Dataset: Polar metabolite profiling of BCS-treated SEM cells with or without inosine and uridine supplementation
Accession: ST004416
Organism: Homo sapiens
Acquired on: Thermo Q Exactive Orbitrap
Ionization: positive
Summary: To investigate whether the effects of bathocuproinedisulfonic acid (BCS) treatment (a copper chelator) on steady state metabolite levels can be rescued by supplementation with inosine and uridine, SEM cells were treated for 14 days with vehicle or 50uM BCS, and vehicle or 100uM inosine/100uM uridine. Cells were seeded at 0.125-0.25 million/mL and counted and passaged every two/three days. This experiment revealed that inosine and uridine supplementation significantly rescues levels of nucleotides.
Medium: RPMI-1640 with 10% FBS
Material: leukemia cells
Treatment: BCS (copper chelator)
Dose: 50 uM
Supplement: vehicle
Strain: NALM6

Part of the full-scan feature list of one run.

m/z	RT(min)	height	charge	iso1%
145.097	8.34	2.6e5	-	-
433.094	8.34	2.1e5	-	-
90.091	8.34	1.9e5	-	-
244.165	8.34	1.6e5	-	-
708.487	8.34	1.6e5	-	-
164.055	8.34	1.6e5	-	-
329.047	8.34	1.5e5	-	-
124.039	8.34	1.5e5	-	-
399.034	8.34	1.4e5	-	-
320.060	8.34	1.3e5	-	-
493.110	8.36	9.2e5	-	-
88.039	8.36	9.0e5	-	-
342.102	8.36	7.9e5	-	-
257.076	8.36	7.2e5	-	-
276.998	8.36	5.4e5	-	-
111.008	8.36	4.2e5	-	-
193.054	8.36	3.5e5	-	-
323.060	8.36	3.2e5	-	-
347.058	8.36	3.1e5	-	-
239.066	8.36	3.0e5	-	-
204.044	8.36	2.8e5	-	-
175.043	8.36	2.2e5	-	-
214.032	8.36	2.0e5	-	-
375.052	8.36	1.9e5	-	-
305.049	8.36	1.8e5	-	-
276.195	8.36	1.6e5	-	-
272.043	8.36	1.4e5	-	-
413.037	8.36	1.3e5	-	-
323.096	8.36	9.9e4	-	-
294.081	8.38	1.1e6	-	-
321.092	8.38	5.0e5	-	-
157.061	8.38	4.4e5	-	-
213.122	8.38	2.9e5	-	-
291.068	8.38	2.6e5	-	-
436.089	8.38	2.5e5	-	-
435.019	8.38	2.5e5	-	-
414.104	8.38	2.2e5	-	-
264.071	8.38	2.1e5	-	-
396.094	8.38	2.1e5	-	-
395.027	8.38	1.9e5	-	-
